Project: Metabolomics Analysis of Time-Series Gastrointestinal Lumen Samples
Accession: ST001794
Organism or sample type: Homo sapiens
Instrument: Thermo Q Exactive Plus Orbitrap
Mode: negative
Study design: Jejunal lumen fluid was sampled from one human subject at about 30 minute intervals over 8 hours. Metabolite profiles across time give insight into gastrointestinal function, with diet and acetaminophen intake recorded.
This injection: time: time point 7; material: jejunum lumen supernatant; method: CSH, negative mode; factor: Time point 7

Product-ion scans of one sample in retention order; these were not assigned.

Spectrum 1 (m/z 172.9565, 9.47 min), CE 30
154.946 <999>
172.956 <203>

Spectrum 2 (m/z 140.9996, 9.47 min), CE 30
102.026 <999>
93.194 <898>
77.380 <897>

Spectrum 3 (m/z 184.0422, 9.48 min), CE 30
184.042 <999>
166.032 <102>
76.968 <56>
94.979 <40>
182.027 <17>
104.859 <9>

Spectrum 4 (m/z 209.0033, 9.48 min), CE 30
127.000 <999>
141.015 <244>
84.990 <44>
127.036 <43>
201.805 <42>
166.983 <34>
191.056 <33>

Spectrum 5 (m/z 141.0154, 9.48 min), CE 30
114.891 <999>
116.403 <986>
107.933 <953>
79.957 <947>

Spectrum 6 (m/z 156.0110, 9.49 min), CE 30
156.011 <999>
92.049 <450>
79.980 <29>

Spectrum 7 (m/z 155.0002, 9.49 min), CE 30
72.992 <999>
73.028 <134>
154.999 <116>
112.026 <102>
75.897 <80>

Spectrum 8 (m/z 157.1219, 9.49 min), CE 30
157.122 <999>
113.925 <998>
98.937 <237>
75.007 <233>
93.053 <50>
89.023 <45>
113.096 <35>

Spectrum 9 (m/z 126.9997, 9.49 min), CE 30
76.648 <999>

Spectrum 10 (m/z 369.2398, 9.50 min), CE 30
149.928 <999>
70.934 <974>
134.838 <939>
84.104 <902>

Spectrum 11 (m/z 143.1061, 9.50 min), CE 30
143.107 <999>
73.576 <204>
91.389 <202>
74.648 <196>
82.657 <191>
78.901 <177>

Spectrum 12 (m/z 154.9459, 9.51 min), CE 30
154.946 <999>
72.992 <120>
73.028 <21>
71.057 <12>

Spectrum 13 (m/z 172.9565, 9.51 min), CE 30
154.946 <999>
172.956 <210>

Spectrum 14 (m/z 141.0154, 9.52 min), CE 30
83.767 <999>
80.972 <930>

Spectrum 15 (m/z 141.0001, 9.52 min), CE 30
103.602 <999>
91.177 <917>
81.294 <840>
137.133 <826>
70.794 <825>
115.492 <818>
71.568 <802>

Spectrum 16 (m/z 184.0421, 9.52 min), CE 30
184.042 <999>
166.031 <103>
76.968 <37>
94.979 <35>
182.026 <10>
166.085 <10>

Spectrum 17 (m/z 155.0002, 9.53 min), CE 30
72.991 <999>
73.028 <121>
94.979 <86>

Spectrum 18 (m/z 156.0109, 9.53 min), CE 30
156.011 <999>
92.049 <484>
78.972 <33>
79.980 <17>

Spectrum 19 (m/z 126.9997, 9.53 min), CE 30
119.420 <999>
90.894 <855>
84.317 <794>

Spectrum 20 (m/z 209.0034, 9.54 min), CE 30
127.000 <999>
141.015 <222>
191.055 <48>
201.799 <43>
166.983 <42>
99.005 <39>
172.956 <34>
76.969 <33>
106.956 <33>
84.989 <32>

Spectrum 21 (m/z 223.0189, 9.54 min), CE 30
141.015 <999>
99.005 <45>
141.052 <40>

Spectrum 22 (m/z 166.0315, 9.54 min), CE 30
82.789 <999>
76.968 <904>
73.266 <890>
166.031 <854>
72.430 <849>

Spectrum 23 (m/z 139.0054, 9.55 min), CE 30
96.959 <999>
139.005 <308>
81.064 <32>
77.346 <32>

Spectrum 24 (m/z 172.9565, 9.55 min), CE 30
154.946 <999>
172.956 <212>

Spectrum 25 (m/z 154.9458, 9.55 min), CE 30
154.946 <999>
72.991 <145>
73.028 <15>
94.979 <12>
102.009 <11>
96.892 <10>

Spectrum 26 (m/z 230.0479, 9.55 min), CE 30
113.090 <999>
196.721 <827>
112.078 <805>
162.544 <779>

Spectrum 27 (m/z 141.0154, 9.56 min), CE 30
86.349 <999>
89.065 <921>

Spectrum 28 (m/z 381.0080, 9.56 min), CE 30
217.002 <999>
174.991 <86>
146.907 <42>
248.882 <42>
91.101 <39>
125.972 <38>
271.284 <37>

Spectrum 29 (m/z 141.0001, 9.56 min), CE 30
91.917 <999>
92.982 <904>
98.955 <875>

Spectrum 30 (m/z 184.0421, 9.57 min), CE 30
184.042 <999>
166.031 <122>
76.969 <62>
94.979 <45>
182.027 <12>
93.886 <8>

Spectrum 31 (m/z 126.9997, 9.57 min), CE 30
107.144 <999>
82.410 <983>
74.044 <895>

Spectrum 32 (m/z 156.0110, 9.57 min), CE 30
156.011 <999>
92.049 <482>
78.972 <36>
79.980 <18>

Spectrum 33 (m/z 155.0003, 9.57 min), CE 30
72.991 <999>
73.028 <92>

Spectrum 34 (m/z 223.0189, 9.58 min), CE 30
141.015 <999>
99.005 <52>

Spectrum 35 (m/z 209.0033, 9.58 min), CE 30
127.000 <999>
141.015 <214>
201.248 <62>
166.983 <43>
76.968 <41>
99.005 <41>
141.051 <33>

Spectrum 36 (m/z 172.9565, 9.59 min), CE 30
154.946 <999>
172.956 <204>

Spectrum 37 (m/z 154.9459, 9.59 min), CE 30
154.946 <999>
72.992 <184>
73.028 <21>
150.821 <12>
79.915 <11>

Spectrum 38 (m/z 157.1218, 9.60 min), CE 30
157.122 <999>
113.925 <984>
75.007 <281>
98.938 <214>
89.023 <56>
113.096 <51>
93.052 <37>

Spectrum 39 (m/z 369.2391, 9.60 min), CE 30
254.907 <999>
203.090 <742>
303.838 <681>
219.090 <643>
232.988 <634>
218.951 <578>

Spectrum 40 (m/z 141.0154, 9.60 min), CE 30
92.973 <999>
124.548 <972>

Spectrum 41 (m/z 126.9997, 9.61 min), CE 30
92.593 <999>

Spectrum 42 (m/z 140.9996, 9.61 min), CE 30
128.119 <999>
120.414 <966>
71.163 <962>
136.734 <855>

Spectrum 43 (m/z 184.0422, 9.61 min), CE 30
184.042 <999>
166.032 <125>
76.968 <56>
94.979 <37>
182.026 <16>
166.085 <10>

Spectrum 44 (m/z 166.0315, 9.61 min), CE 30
166.031 <999>
90.124 <874>

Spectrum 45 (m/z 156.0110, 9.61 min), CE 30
156.011 <999>
92.049 <456>
79.980 <31>
78.972 <29>

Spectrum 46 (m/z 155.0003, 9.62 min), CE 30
72.991 <999>
80.675 <116>
89.826 <95>
120.463 <91>

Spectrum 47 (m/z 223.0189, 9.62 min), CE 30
141.015 <999>
99.005 <53>

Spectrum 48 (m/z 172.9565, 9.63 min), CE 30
154.946 <999>
172.956 <199>

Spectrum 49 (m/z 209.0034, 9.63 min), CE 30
127.000 <999>
141.015 <211>
201.803 <42>
127.036 <42>
191.055 <42>
76.969 <38>
166.980 <35>
186.952 <31>

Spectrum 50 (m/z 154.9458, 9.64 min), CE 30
154.946 <999>
72.992 <166>
113.347 <18>
80.371 <13>
99.204 <13>

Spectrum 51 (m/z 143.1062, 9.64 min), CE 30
143.106 <999>
79.079 <219>
85.909 <184>

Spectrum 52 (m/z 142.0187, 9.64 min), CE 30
77.095 <999>
120.093 <796>

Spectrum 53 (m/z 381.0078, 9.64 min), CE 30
217.002 <999>
174.991 <160>
203.086 <43>
217.038 <41>
290.830 <31>

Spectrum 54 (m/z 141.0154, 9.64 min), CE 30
73.756 <999>
117.674 <938>
110.673 <907>

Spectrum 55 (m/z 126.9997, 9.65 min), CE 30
91.072 <999>
85.256 <930>
106.823 <905>
82.233 <835>

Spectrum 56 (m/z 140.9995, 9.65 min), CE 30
91.723 <999>
134.876 <961>
92.187 <849>
91.730 <818>

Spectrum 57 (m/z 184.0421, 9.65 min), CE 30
184.042 <999>
166.032 <110>
76.968 <51>
94.979 <34>
182.026 <18>

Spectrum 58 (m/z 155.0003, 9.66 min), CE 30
72.991 <999>
73.028 <106>
137.868 <75>

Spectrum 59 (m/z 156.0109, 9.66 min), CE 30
156.011 <999>
92.049 <478>
79.980 <40>

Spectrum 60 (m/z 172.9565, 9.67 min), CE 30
154.946 <999>
172.956 <201>
